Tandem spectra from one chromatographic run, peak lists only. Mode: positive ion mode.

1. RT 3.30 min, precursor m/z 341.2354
323.2302 = 100; 152.0627 = 20; 153.0739 = 5; 218.9662 = 4; 165.0671 = 4; 247.0488 = 2; 198.1504 = 2

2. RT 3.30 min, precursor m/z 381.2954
381.2986 = 100; 260.9519 = 22; 172.9426 = 18; 323.2082 = 17; 200.9747 = 11; 215.0056 = 9; 323.2266 = 7; 172.9864 = 7; 323.2351 = 4; 321.1979 = 2

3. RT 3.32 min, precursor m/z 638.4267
638.4276 = 100; 59.0628 = 15; 578.1882 = 2; 534.1818 = 1; 354.1899 = 1; 353.1835 = 1; 582.2829 = 1; 578.1691 = 1; 578.2827 = 1

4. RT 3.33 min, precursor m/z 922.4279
638.1506 = 100; 922.4292 = 25; 594.1592 = 18; 638.1938 = 3

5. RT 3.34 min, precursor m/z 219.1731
98.9751 = 100; 219.1747 = 62; 159.0328 = 28; 203.1416 = 14; 158.9967 = 11; 54.9879 = 7; 133.0983 = 4; 119.0854 = 3

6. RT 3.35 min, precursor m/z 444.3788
427.3752 = 100; 444.3837 = 83; 324.2225 = 42; 185.1166 = 41; 324.2381 = 35; 323.2247 = 32; 427.3125 = 28; 59.0631 = 25; 315.2519 = 20; 297.2427 = 14; 315.1891 = 13; 175.9160 = 11; 59.0698 = 10; 203.1264 = 7; 310.2080 = 7; 384.2491 = 6; 199.0644 = 6; 340.0072 = 6; 149.0968 = 5; 139.1125 = 5; 102.1203 = 4; 384.2678 = 4; 57.0742 = 3; 384.2886 = 2

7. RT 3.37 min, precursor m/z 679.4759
679.4766 = 100; 619.1874 = 18; 100.1135 = 12; 618.1818 = 6; 184.0751 = 5; 618.2108 = 1; 617.1813 = 1

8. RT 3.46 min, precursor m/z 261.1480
98.9754 = 100; 99.9766 = 29; 159.0386 = 26; 140.0024 = 26; 141.0371 = 19; 160.0419 = 17; 200.0576 = 15; 159.9946 = 13; 220.0941 = 12; 201.0148 = 11; 54.9876 = 8; 201.0649 = 7; 160.0285 = 7; 140.9624 = 6; 140.9976 = 6; 160.0098 = 3; 158.9991 = 3

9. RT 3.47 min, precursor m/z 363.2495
363.2495 = 100; 251.1254 = 14; 242.9801 = 11; 149.0294 = 3; 251.0533 = 3; 98.9783 = 3; 84.0818 = 2; 217.9312 = 2; 203.0406 = 2; 280.1943 = 1; 198.9675 = 1; 198.9814 = 1

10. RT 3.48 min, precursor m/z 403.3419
385.3353 = 100; 403.3452 = 66; 194.9199 = 15; 57.0714 = 6; 343.1630 = 5; 222.8731 = 4

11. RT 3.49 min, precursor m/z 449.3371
449.3347 = 100; 59.0633 = 58; 149.0233 = 2

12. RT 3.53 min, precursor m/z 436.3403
436.3442 = 100; 391.2863 = 70; 149.0228 = 64; 279.1573 = 11; 167.0339 = 10; 419.3335 = 4; 353.1749 = 3; 261.1508 = 2; 419.3081 = 2; 271.9738 = 2; 401.2126 = 2; 113.1316 = 2; 88.1175 = 2; 71.0874 = 1

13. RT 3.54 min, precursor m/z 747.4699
618.3162 = 100; 747.4692 = 50; 562.2573 = 37; 506.1925 = 35; 674.3848 = 33; 730.4473 = 19; 276.0997 = 17; 438.2045 = 11; 600.3057 = 10; 382.1412 = 6; 400.1441 = 6; 177.0895 = 6; 544.2500 = 5; 488.1779 = 4; 730.4180 = 4; 163.1143 = 4; 456.2263 = 4; 294.1136 = 3; 456.2038 = 3; 219.1711 = 3; 178.0951 = 2; 616.3430 = 2

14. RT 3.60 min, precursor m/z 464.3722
429.0865 = 100; 447.1093 = 41; 464.3731 = 29; 341.0238 = 27; 343.0190 = 19; 74.0963 = 18; 341.0050 = 15; 223.0545 = 12; 431.1006 = 8; 381.2012 = 7; 447.3021 = 5; 207.0394 = 4; 341.0488 = 3; 73.0498 = 3; 147.0718 = 3; 447.2603 = 2

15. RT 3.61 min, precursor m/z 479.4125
88.1126 = 100; 89.1163 = 17

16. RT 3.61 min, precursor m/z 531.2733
531.2739 = 100; 119.0851 = 37; 397.2046 = 12; 133.0656 = 11; 411.1845 = 11; 263.1284 = 3; 243.0937 = 3; 307.1167 = 2; 117.0676 = 1; 91.0556 = 1; 135.0794 = 1; 235.1451 = 1; 529.6068 = 1; 171.1128 = 1; 279.1271 = 1

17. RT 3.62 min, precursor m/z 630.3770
630.3815 = 100; 531.2766 = 42; 119.0897 = 11; 100.1128 = 9; 397.1912 = 9; 243.1028 = 7; 397.2079 = 3; 133.0686 = 2; 570.2194 = 2; 531.2424 = 1; 133.0916 = 1

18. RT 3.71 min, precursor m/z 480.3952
480.3946 = 100; 88.1125 = 71; 89.1167 = 38; 463.3705 = 7; 90.1210 = 5; 439.2175 = 3; 420.2532 = 3; 390.2430 = 3; 281.0740 = 3; 281.0409 = 3; 445.4110 = 2; 445.2830 = 2; 419.2397 = 2; 281.0562 = 2

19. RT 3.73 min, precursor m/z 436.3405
436.3414 = 100; 391.2887 = 77; 149.0253 = 60; 279.1547 = 14; 419.3421 = 12; 419.2964 = 11; 167.0337 = 8; 57.0750 = 4; 261.1521 = 4; 212.0984 = 3; 167.0222 = 2

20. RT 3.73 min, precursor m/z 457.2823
323.2281 = 100; 337.2345 = 76; 397.2966 = 67; 397.2762 = 34; 457.2759 = 31; 401.2222 = 17; 440.2643 = 8; 401.2386 = 8; 56.9677 = 6; 345.1560 = 4

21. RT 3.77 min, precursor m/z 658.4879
658.4871 = 100; 177.0892 = 24; 459.2538 = 5; 617.1794 = 3; 133.0646 = 2; 641.4642 = 1; 177.1154 = 1; 656.3871 = 1; 641.3868 = 1

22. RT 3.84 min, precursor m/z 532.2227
532.2212 = 100; 417.1581 = 73; 361.0961 = 17; 515.3530 = 13; 229.0001 = 9; 147.0199 = 9; 403.2304 = 5; 210.9978 = 4; 165.0357 = 3; 365.9397 = 3; 305.0366 = 2; 530.5369 = 2; 471.9513 = 2; 426.0932 = 2; 411.9684 = 2; 57.0752 = 2; 335.1765 = 2

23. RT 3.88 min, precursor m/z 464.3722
464.3762 = 100; 74.0976 = 60; 447.1161 = 32; 343.0173 = 19; 431.0908 = 14; 431.0761 = 8; 327.2842 = 7; 326.9796 = 4; 431.1258 = 4; 391.2959 = 4; 299.9526 = 3; 280.1319 = 3; 429.1017 = 3; 372.1917 = 3; 343.0327 = 3; 341.0045 = 3; 341.0201 = 3; 147.0663 = 2; 207.0377 = 2; 73.0468 = 2; 429.0870 = 2; 88.1097 = 2; 282.0510 = 2

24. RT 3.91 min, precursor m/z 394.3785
151.0263 = 100; 150.0254 = 80; 149.0207 = 50; 152.0294 = 44; 59.0631 = 42; 282.1661 = 23; 280.1575 = 15; 169.0336 = 13; 394.3828 = 13; 195.1194 = 13; 377.3259 = 13; 311.1252 = 11; 169.0457 = 9; 72.0926 = 9; 149.0423 = 8; 311.1601 = 6; 150.0464 = 5; 281.1550 = 5; 377.1769 = 5; 89.0610 = 5; 168.0442 = 5; 115.1337 = 5; 113.1335 = 5; 167.0297 = 5; 271.9442 = 4; 168.0329 = 4; 209.0748 = 4; 88.1151 = 3

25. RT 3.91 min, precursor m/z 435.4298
435.4244 = 100; 100.1106 = 50; 375.2646 = 50; 418.1650 = 30; 84.0811 = 26; 417.3400 = 22; 198.1231 = 12; 375.2745 = 8; 352.1669 = 8; 88.1185 = 7; 88.1088 = 6; 400.3221 = 4; 59.0618 = 3

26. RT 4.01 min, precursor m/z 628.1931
371.1005 = 100; 355.0687 = 95; 628.1924 = 66; 445.1184 = 28; 223.0630 = 27; 266.9980 = 21; 341.0172 = 19; 281.0503 = 18; 429.0894 = 17; 297.0814 = 9; 593.1584 = 8; 207.0310 = 7; 611.1710 = 5; 241.0756 = 3; 73.0483 = 2

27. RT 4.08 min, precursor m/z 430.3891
430.3878 = 100; 297.2775 = 19; 174.1470 = 9; 412.3701 = 4; 156.1398 = 2; 395.3489 = 2; 239.2437 = 1; 413.3675 = 1; 174.1673 = 1; 102.1263 = 1; 88.1112 = 1; 138.1254 = 1; 296.3356 = 1; 413.3410 = 1; 95.0860 = 1; 156.1339 = 1

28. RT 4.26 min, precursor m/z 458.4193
88.1130 = 100; 458.4220 = 68; 398.2933 = 44; 397.2985 = 13; 285.1560 = 7; 441.3907 = 7; 357.2823 = 7; 441.3158 = 6; 441.2921 = 5; 417.2745 = 5; 324.2224 = 3; 156.0346 = 3; 398.0368 = 3; 155.0358 = 3; 173.0444 = 3; 323.2180 = 3; 441.3380 = 2; 398.2410 = 2

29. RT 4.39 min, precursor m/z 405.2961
149.0231 = 100; 405.2996 = 85; 71.0876 = 15; 241.0237 = 12; 293.1740 = 11; 57.0718 = 8; 113.1322 = 7; 222.8836 = 7; 85.1024 = 7; 275.1658 = 4; 167.0284 = 4; 261.1510 = 3; 238.9108 = 3; 127.1461 = 3; 322.2252 = 3; 298.0742 = 3; 279.1486 = 3; 256.9686 = 2; 240.9524 = 2; 240.9689 = 2

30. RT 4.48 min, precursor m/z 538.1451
281.0504 = 100; 223.0632 = 86; 207.0314 = 52; 521.1168 = 40; 538.1384 = 33; 299.0651 = 18; 297.0815 = 11; 503.1106 = 10; 191.0016 = 6; 282.0512 = 5; 283.0419 = 4; 341.0168 = 4; 265.0161 = 4; 503.4358 = 4; 283.0591 = 3; 223.0905 = 3; 225.0424 = 3; 147.0660 = 3; 497.2858 = 3; 415.0352 = 3; 326.9666 = 3; 221.0901 = 2; 360.3246 = 2; 328.9587 = 2

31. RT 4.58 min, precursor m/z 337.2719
216.9488 = 100; 276.9967 = 40; 321.3187 = 23; 256.9700 = 18; 295.2089 = 16; 194.0994 = 16; 216.9913 = 12; 84.0821 = 12; 149.1374 = 12; 258.9921 = 10; 254.1347 = 10; 254.1563 = 10; 166.0932 = 8; 163.0406 = 8; 276.9703 = 8; 98.9757 = 8; 250.1130 = 8; 127.0840 = 7; 71.0905 = 5; 279.0918 = 5; 59.0654 = 5; 214.9559 = 5; 211.1509 = 5; 194.1190 = 4; 151.1495 = 4; 277.0543 = 3; 204.9186 = 2

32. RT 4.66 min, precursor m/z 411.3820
109.0999 = 100; 88.1144 = 70; 394.2961 = 66; 109.1160 = 26; 227.0639 = 25; 127.1089 = 19; 67.0555 = 17

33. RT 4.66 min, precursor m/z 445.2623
427.2520 = 100; 427.2362 = 30; 179.0004 = 25; 296.9973 = 22; 427.2748 = 18; 247.0650 = 17; 297.0217 = 12; 340.9472 = 10; 164.9770 = 9; 428.3810 = 7; 338.9395 = 7; 164.9946 = 5; 340.9654 = 3; 341.0149 = 3

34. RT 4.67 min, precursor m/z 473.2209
417.1591 = 100; 473.2209 = 45; 147.0202 = 13; 361.0961 = 12; 305.0325 = 6; 165.0305 = 5; 229.0029 = 5; 147.1174 = 4; 210.9917 = 4

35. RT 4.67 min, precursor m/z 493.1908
493.1889 = 100; 223.0538 = 20; 102.1291 = 11; 159.0810 = 10; 287.0228 = 6; 437.1201 = 6; 419.1114 = 3; 103.1315 = 3; 205.0443 = 3; 241.0667 = 2; 147.1143 = 2; 131.0834 = 2; 224.9420 = 1; 215.1401 = 1

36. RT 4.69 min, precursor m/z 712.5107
88.1115 = 100; 695.4583 = 29; 652.1568 = 21; 643.2969 = 14

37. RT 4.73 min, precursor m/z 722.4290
722.4251 = 100; 621.3093 = 70; 102.1286 = 23; 509.1848 = 6; 565.2485 = 4

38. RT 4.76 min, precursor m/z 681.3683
621.3083 = 100; 509.1843 = 42; 565.2466 = 39; 453.1224 = 12; 335.1771 = 11; 279.1140 = 7; 271.2055 = 7; 681.3691 = 6; 223.0513 = 5; 215.1426 = 2; 397.0589 = 2

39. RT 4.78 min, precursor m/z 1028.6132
621.3064 = 100; 638.3361 = 31; 1028.6107 = 11; 565.2466 = 7; 509.1801 = 5; 391.2832 = 2

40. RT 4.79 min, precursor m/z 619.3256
619.3001 = 100; 619.1912 = 33; 619.1754 = 32; 619.3791 = 7; 619.2518 = 4; 619.2202 = 2

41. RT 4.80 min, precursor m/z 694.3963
694.3975 = 100; 621.3096 = 34; 74.0979 = 13; 579.5310 = 8; 509.1877 = 6; 565.2541 = 4; 692.1763 = 2; 579.5619 = 1; 453.1209 = 1; 279.1137 = 1

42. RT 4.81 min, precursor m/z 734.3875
621.3091 = 100; 734.3939 = 83; 509.1917 = 16; 731.9063 = 8; 114.0921 = 8; 674.2283 = 7; 616.1863 = 7; 638.1609 = 6; 113.0708 = 5; 271.2181 = 2; 453.1347 = 2

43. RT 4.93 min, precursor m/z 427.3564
427.3603 = 100; 165.0891 = 35; 205.1218 = 8; 185.1140 = 4; 359.2904 = 4; 191.1098 = 4; 371.2980 = 4; 231.1357 = 4; 409.2806 = 3; 137.0992 = 3; 163.1205 = 3; 203.1122 = 3; 409.3463 = 2; 149.0973 = 2; 139.0756 = 2; 177.0878 = 2; 55.0606 = 2; 203.1444 = 2; 289.2143 = 2; 218.9831 = 2; 219.1389 = 2; 165.1171 = 2; 331.2788 = 2; 139.1145 = 2; 69.0714 = 2; 95.0865 = 2; 275.1995 = 2; 399.3173 = 1

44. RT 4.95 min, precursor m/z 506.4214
88.1125 = 100; 506.4172 = 87; 116.1458 = 5; 386.3011 = 4; 116.1045 = 4; 489.3743 = 4

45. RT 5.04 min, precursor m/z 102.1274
60.0475 = 100; 102.1293 = 80; 60.0840 = 20; 58.0682 = 3

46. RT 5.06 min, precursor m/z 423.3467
214.9941 = 100; 324.3348 = 41; 196.9494 = 33; 251.1646 = 18; 151.0736 = 17; 373.3147 = 16; 363.0265 = 16; 363.0580 = 16; 363.0856 = 16; 301.0252 = 15; 391.3249 = 11; 172.9467 = 11; 88.1142 = 11; 319.0605 = 10; 127.0871 = 10; 124.0886 = 9; 177.0909 = 8; 302.9684 = 5; 69.0726 = 5; 149.0203 = 3; 95.0839 = 3

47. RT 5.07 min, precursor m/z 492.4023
102.1286 = 100; 492.4060 = 97; 363.1692 = 31; 475.2997 = 29; 419.2376 = 11; 251.0455 = 11; 307.1030 = 11; 100.1138 = 5; 60.0835 = 4; 391.2858 = 4; 101.1127 = 3; 325.2111 = 2

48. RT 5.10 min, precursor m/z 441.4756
88.1140 = 100; 424.4272 = 38; 315.1597 = 29; 181.1026 = 22; 423.3412 = 14; 423.3769 = 14

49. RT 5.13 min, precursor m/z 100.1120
55.0577 = 100; 100.1138 = 90; 83.0878 = 77; 58.0695 = 7; 53.0402 = 3

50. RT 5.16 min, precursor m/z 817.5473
817.5459 = 100; 688.3938 = 62; 632.3308 = 22; 219.1738 = 18; 744.4553 = 16; 800.5206 = 13; 470.2301 = 9; 576.2708 = 8; 526.2936 = 7; 163.1114 = 7; 364.1911 = 4; 179.1064 = 3; 744.4263 = 2; 346.1793 = 2; 582.3616 = 2; 576.3049 = 1

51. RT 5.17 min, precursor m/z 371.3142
355.0695 = 100; 266.9992 = 43; 69.0729 = 33; 241.1763 = 31; 129.0596 = 30; 371.3193 = 26; 147.0645 = 24; 101.0565 = 20; 71.0862 = 17; 149.0674 = 16; 137.0536 = 16; 55.0594 = 15; 59.0644 = 5

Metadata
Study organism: Homo sapiens
Dataset: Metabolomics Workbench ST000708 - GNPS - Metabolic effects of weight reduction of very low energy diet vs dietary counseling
